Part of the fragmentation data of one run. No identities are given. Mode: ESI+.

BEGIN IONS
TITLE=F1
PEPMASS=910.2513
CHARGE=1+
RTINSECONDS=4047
149.0442 73
184.0723 61
221.0832 87
222.0835 39
223.0800 50
225.0422 47
281.0497 49
341.0153 58
342.0164 44
343.0136 86
355.0686 67
356.0682 49
357.0659 100
361.0246 62
END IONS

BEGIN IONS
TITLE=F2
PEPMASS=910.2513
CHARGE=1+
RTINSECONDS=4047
341.0225 12
341.9950 11
343.0586 26
355.1040 30
356.0840 28
357.0488 50
358.1110 21
429.1014 42
430.1155 45
431.1022 100
432.0960 46
433.0776 38
891.9542 12
893.0000 19
END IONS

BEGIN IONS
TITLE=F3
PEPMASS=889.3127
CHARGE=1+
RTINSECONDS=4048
531.6520 12
532.5477 24
591.6106 12
615.6898 11
618.7316 9
633.7239 11
828.9142 27
829.9633 34
831.0546 19
831.9441 11
853.9494 14
871.0316 67
872.0486 100
872.8458 15
END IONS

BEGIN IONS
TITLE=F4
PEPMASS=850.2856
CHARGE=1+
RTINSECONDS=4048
149.0442 55
184.0726 28
207.0317 22
221.0834 100
222.0841 43
223.0801 57
225.0420 62
226.0421 25
227.0383 34
239.0941 30
281.0498 30
283.0473 29
299.0603 18
301.0575 20
END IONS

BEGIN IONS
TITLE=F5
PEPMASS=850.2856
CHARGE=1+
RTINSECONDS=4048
221.0903 89
222.0593 41
223.0588 60
295.0737 65
296.0967 46
297.0754 80
298.1098 24
369.1038 50
370.1442 57
371.1200 100
372.1334 45
373.1059 32
832.7020 29
833.3267 62
END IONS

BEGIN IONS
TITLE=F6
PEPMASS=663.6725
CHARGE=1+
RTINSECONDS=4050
95.0847 2
109.1003 2
111.1161 1
123.1157 2
124.1112 2
151.1482 1
169.1332 2
169.1697 1
439.2011 17
495.2634 100
536.5745 1
551.3262 61
607.3892 16
645.6730 4
END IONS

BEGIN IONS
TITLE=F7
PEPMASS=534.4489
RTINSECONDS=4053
137.1480 6
224.2490 7
266.3015 75
294.0479 13
296.3330 17
366.4363 8
392.4622 9
476.5316 11
488.5951 7
498.4482 7
504.5775 100
506.6056 21
515.8390 10
517.6259 26
END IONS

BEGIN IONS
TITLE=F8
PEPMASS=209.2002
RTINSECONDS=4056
107.0855 1
149.0214 100
166.9986 61
189.8687 3
191.0610 98
END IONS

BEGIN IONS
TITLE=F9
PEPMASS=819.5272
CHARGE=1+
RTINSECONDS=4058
305.3476 1
319.3746 1
321.9901 18
445.4827 56
461.7545 2
463.4907 100
464.5507 1
800.9766 3
802.0084 11
802.7258 10
END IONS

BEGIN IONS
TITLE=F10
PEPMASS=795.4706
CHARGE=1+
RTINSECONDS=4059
277.3020 3
339.9892 15
403.4058 47
420.8005 8
421.4295 100
422.0317 2
654.6229 2
737.7396 2
738.7166 4
739.6731 6
759.9240 2
776.7780 8
777.8351 20
778.5238 25
END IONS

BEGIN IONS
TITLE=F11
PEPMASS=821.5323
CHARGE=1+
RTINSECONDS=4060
321.9765 17
323.0254 10
324.0382 11
445.4948 51
446.5187 34
447.5244 51
463.4614 100
464.6638 63
761.8008 6
763.8161 5
765.7847 8
802.7316 10
803.8925 47
804.6670 61
END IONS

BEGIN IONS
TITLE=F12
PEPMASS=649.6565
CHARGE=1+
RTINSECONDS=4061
306.3735 9
324.3839 21
338.3640 6
351.3932 8
364.3961 15
366.4058 10
382.4198 27
566.7131 27
604.7953 11
614.7335 6
616.8412 13
618.7090 56
632.7503 100
633.7613 32
END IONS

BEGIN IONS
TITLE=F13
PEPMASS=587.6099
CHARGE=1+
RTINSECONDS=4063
149.0850 4
151.1858 4
167.1775 11
177.2093 4
191.2260 11
205.2421 4
233.1834 5
517.5338 4
529.5347 8
531.2518 9
543.6231 5
551.5883 10
569.5861 100
570.5188 9
END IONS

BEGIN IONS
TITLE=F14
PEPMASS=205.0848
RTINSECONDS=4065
109.1037 47
140.8257 47
172.2155 49
205.0874 100
END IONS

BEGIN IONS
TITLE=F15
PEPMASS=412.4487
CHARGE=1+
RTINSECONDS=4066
268.3305 2
283.3233 52
284.3339 32
300.3496 100
366.4405 2
368.4200 6
END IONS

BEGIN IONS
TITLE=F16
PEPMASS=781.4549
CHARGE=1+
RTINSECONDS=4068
340.0703 16
389.4333 48
390.2974 2
407.4255 100
661.7709 1
722.8416 2
723.8653 1
724.9171 2
725.6912 9
745.7444 2
746.7375 5
762.6908 8
763.8246 24
764.6000 29
END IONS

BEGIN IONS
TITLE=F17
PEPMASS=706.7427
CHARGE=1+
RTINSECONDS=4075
184.0738 8
339.1988 4
364.4365 4
424.4105 4
594.6160 4
643.8626 4
646.7836 9
648.7748 17
661.8986 5
670.8513 9
671.7096 8
674.7717 9
688.7473 100
689.7517 69
END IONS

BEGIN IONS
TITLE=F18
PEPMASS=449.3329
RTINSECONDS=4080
100.1083 14
123.1350 8
141.1221 88
142.1671 77
165.1555 8
289.2862 43
290.2646 88
291.2266 100
307.1805 18
308.2500 22
309.2146 41
375.4260 9
379.3739 9
432.3951 16
END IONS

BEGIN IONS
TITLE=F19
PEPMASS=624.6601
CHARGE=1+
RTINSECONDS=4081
296.3553 28
300.3263 13
324.3594 13
356.4349 19
368.4027 11
508.5771 12
522.6789 16
568.6445 10
571.6133 10
588.6595 12
589.6559 64
605.7477 30
606.7252 100
607.6593 68
END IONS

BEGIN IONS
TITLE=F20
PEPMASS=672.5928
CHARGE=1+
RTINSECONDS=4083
149.9687 6
284.3338 100
330.3487 2
402.2873 12
404.4594 1
420.3243 36
612.7684 1
613.7917 1
614.6238 1
654.7187 13
655.6686 6
657.8657 2
END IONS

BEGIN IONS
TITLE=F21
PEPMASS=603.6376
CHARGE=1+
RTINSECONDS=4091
165.1285 8
265.2555 12
309.2969 6
351.4360 6
435.4973 11
477.4745 9
519.5067 15
543.6314 7
545.6091 27
561.6537 12
567.6030 9
584.8303 5
585.6796 100
586.6670 10
END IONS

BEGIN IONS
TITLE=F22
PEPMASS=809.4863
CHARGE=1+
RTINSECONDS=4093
291.3403 1
305.3319 1
319.3904 2
333.3832 1
339.9936 17
361.3854 1
417.4315 57
435.4395 100
436.0979 2
452.4709 1
753.7678 1
790.7791 3
792.2902 24
END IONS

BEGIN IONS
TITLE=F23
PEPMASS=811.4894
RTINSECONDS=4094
339.9953 15
341.0814 6
341.9772 16
417.4958 38
418.5037 36
419.4955 46
435.4627 94
436.5063 68
437.4936 100
753.8920 3
754.7797 6
792.9432 15
794.0330 52
794.6399 35
END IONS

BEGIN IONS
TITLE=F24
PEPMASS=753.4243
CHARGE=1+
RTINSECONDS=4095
95.0849 1
97.1005 1
109.1005 1
123.1160 1
340.0044 2
585.4402 11
640.4888 4
641.5027 100
696.5533 13
697.5632 48
END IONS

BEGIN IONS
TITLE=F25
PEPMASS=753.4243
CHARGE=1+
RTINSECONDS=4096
340.0077 2
361.4108 3
379.3980 9
622.6689 1
641.5843 10
695.7396 3
696.6671 21
697.6438 100
698.6784 1
734.7600 2
735.8049 4
736.5736 3
END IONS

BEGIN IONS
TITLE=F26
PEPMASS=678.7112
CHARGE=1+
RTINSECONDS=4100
338.3768 1
352.3922 17
353.3956 4
356.3875 3
357.3907 1
366.3716 17
367.3750 4
368.3864 1
370.3662 1
660.6992 10
661.7025 6
662.7143 1
678.7095 100
END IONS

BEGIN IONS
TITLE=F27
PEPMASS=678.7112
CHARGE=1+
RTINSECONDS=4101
660.8595 62
661.8180 68
662.8387 100
END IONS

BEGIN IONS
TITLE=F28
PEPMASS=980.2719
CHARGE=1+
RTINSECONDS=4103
149.0441 72
221.0831 100
225.0422 52
239.0937 30
281.0499 90
282.0507 39
299.0603 65
341.0164 83
342.0160 49
355.0686 79
356.0676 45
359.0265 54
360.0279 32
415.0363 33
END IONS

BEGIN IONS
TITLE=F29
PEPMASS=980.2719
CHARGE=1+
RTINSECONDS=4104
147.0649 21
149.0441 58
207.0315 21
221.0833 80
225.0419 44
239.0940 25
281.0499 100
285.0083 23
299.0605 62
341.0161 81
355.0685 81
359.0266 58
415.0352 40
429.0864 23
END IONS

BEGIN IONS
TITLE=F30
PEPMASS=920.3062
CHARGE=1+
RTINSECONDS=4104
147.0651 15
149.0443 41
167.0549 5
207.0316 23
209.0107 5
221.0835 100
225.0421 59
239.0941 29
281.0500 39
295.1019 21
299.0606 29
341.0168 4
355.0689 12
369.1204 8
END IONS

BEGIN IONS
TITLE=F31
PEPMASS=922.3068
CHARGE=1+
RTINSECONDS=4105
147.0649 19
149.0443 49
207.0317 23
221.0835 100
222.0843 20
223.0799 17
225.0422 62
226.0425 13
239.0940 29
281.0500 32
282.0507 11
283.0471 11
295.1017 18
299.0607 22
END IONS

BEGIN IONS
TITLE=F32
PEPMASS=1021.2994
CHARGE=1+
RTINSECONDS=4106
496.7841 73
497.7100 78
524.7214 100
525.7734 75
630.6929 42
658.6570 85
659.6285 41
934.2233 25
947.0828 24
961.1479 47
962.0917 18
964.1910 39
1003.0403 92
1004.1606 55
END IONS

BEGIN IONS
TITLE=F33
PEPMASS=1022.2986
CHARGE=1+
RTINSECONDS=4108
628.5297 15
629.6482 14
630.6575 14
656.5857 24
684.6252 25
910.8588 16
911.9777 14
935.8772 14
962.1425 23
963.9324 27
964.9792 16
965.9636 33
1005.0101 100
1006.0299 79
END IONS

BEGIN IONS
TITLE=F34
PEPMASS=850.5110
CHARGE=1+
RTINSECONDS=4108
104.9086 4
131.8997 4
135.0667 3
142.8469 4
184.0726 100
234.2695 4
477.4620 4
607.5279 5
660.4282 4
661.6166 4
666.3756 6
794.6246 8
816.2281 4
833.8745 4
END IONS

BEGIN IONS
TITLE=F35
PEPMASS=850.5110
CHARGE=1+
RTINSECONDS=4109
184.1205 12
493.5342 14
549.6066 24
551.5627 12
563.6375 14
577.6124 10
661.7355 15
790.7687 16
791.7905 14
794.6672 45
815.8542 24
831.8895 27
832.8838 100
833.7787 27
END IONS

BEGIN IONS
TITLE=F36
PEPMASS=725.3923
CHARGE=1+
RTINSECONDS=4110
333.2961 4
338.3624 1
339.9676 5
351.3432 17
440.4984 2
667.7610 1
668.6500 2
669.5565 4
688.7574 6
689.7597 6
706.7654 100
707.8250 91
END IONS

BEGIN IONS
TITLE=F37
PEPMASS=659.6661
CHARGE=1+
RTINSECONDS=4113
281.3138 6
295.3376 7
309.3281 8
323.3266 7
365.4014 7
379.3751 6
393.4695 11
421.4147 7
435.5203 8
601.7176 7
603.7031 8
613.8149 7
623.7123 9
641.7521 100
END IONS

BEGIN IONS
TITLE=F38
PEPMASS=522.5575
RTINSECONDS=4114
521.9678 15
522.6666 100
END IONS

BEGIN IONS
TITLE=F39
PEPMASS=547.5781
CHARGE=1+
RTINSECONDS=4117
123.1068 11
151.1100 22
165.1856 11
193.2086 14
265.3057 11
365.3634 12
379.4396 11
393.4203 11
421.4995 14
463.5072 12
474.5570 11
477.5082 13
529.5897 100
530.6255 33
END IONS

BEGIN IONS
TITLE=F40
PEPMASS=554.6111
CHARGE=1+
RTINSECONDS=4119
296.3304 27
297.3337 36
298.3369 5
300.3250 3
301.3283 4
535.5991 19
536.6029 6
554.6125 100
END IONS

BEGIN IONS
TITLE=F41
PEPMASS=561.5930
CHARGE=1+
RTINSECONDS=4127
123.1199 10
151.1485 10
165.1847 15
337.3818 13
351.3703 11
365.4532 11
379.4003 13
407.4987 12
435.4929 14
449.5160 13
463.5484 15
491.6541 12
505.6117 15
543.6508 100
END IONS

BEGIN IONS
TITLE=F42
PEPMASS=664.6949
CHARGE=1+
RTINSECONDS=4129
264.3131 4
282.2692 8
340.2548 13
436.4101 7
552.3567 9
590.7574 4
607.6015 9
608.4293 65
611.6509 11
628.8962 9
629.6935 100
630.7766 7
646.7077 47
647.6700 41
END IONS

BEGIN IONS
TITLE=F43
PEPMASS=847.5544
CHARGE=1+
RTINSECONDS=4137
184.1406 2
321.9543 15
473.5049 58
491.4716 100
508.6008 1
591.7048 2
593.5159 1
662.7626 4
786.8210 1
787.8212 2
791.8959 1
828.9112 7
829.8514 12
830.7288 12
END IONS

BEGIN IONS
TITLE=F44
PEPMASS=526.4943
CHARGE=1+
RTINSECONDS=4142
525.9839 14
526.6585 100
END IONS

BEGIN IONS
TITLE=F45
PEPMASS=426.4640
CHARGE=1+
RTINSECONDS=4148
339.3837 44
340.4072 4
356.4258 46
382.4630 3
426.4698 100
END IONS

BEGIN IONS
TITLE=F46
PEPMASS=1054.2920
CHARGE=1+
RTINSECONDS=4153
149.0442 76
221.0832 97
225.0419 52
239.0936 30
281.0498 88
282.0504 25
285.0084 32
299.0605 64
341.0157 57
342.0164 25
355.0681 100
356.0691 48
359.0273 44
415.0351 25
END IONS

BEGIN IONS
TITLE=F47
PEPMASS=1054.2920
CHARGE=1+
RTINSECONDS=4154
149.0440 55
207.0315 17
221.0833 82
225.0419 49
239.0938 28
266.9981 21
281.0498 78
285.0084 32
299.0603 52
341.0160 62
355.0684 100
359.0267 47
400.9829 18
415.0352 31
END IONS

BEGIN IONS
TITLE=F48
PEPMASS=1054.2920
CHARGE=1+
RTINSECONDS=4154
266.9928 11
281.0488 36
284.9589 6
299.0036 10
325.0453 5
341.0163 17
355.0714 100
359.0350 5
415.1307 6
429.0568 49
503.0778 45
577.0885 8
1036.1637 6
1037.2035 11
END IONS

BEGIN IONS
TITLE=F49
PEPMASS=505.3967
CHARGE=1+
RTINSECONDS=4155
123.1354 9
125.1245 12
151.1572 17
165.1769 7
265.2654 10
281.2176 9
283.0919 15
351.3735 8
447.2701 7
449.6693 9
486.7250 12
487.5880 100
488.5923 16
496.8468 9
END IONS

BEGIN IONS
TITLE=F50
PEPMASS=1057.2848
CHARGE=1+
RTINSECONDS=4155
149.0441 92
221.0834 100
222.0834 37
225.0422 55
281.0504 70
282.0491 35
299.0608 53
300.0606 32
341.0160 55
342.0159 41
355.0677 78
356.0685 46
357.0669 33
359.0272 31
END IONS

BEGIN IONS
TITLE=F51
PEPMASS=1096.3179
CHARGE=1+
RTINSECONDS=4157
486.4418 21
552.7273 11
1009.2511 12
1010.0645 16
1034.3477 11
1037.2754 26
1038.1183 26
1039.0105 15
1040.2073 14
1061.1642 13
1062.1750 10
1065.9921 9
1079.2291 100
1080.1421 54
END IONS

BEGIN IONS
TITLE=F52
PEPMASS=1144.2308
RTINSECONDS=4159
356.4188 2
503.4692 2
506.3352 3
552.6851 35
566.7279 3
592.6617 100
673.5413 2
821.8505 2
891.5933 3
892.7656 3
1084.1326 4
1100.0267 2
1126.0707 13
1126.9427 4
END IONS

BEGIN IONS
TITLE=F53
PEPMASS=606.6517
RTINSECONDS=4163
300.3644 73
588.7405 100
589.7112 52
END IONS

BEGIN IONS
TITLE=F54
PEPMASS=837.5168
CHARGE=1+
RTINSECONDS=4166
305.3548 1
339.9913 12
349.4225 1
445.4664 61
446.1538 3
461.7009 1
462.8493 8
463.5160 100
779.6450 1
780.7480 7
781.6722 5
818.7231 4
819.9863 18
820.6152 12
END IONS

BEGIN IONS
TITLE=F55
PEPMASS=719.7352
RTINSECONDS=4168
184.1644 6
435.4711 10
659.8104 8
660.7838 5
661.7802 7
663.8080 11
665.8032 5
673.8659 4
683.7937 18
684.8047 13
687.8497 8
700.8281 10
701.8226 100
702.8027 43
END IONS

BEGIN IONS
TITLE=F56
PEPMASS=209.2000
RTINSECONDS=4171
100.0438 6
139.0861 14
149.0064 100
167.0609 49
167.9520 2
191.0785 78
192.1711 1
END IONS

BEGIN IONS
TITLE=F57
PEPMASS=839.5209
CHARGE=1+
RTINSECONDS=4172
340.0838 18
341.0648 6
342.0829 13
445.5053 54
446.5171 30
447.5409 59
463.5355 100
464.5508 67
465.5367 94
762.6895 17
792.7933 30
820.8967 12
821.9552 30
822.6724 41
END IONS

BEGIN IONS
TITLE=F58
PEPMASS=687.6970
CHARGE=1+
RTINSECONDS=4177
393.3625 8
449.3955 8
463.4184 9
477.4702 8
491.4688 9
505.4779 9
519.5444 9
533.6223 8
547.5085 10
561.5508 10
589.5946 8
603.5880 10
651.7096 11
669.7227 100
END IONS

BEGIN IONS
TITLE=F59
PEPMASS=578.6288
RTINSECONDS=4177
294.3142 56
324.3613 70
560.6122 100
END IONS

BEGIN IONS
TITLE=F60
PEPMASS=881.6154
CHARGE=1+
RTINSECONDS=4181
147.1164 6
184.0728 4
363.1708 6
399.1343 9
455.1967 32
456.2005 6
511.2591 12
531.2272 7
581.3372 12
587.2900 4
637.3995 6
657.3682 7
713.4302 4
881.6179 100
END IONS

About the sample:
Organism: Homo sapiens
Instrument: LTQ Orbitrap Velos
Study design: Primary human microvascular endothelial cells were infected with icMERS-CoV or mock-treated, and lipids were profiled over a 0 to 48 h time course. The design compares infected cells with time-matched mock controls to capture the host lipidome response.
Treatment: icMERS-CoV infection
Material: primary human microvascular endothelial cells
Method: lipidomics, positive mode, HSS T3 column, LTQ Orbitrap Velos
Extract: MPLEx chloroform phase (lipids)
Time: 48 h
Project: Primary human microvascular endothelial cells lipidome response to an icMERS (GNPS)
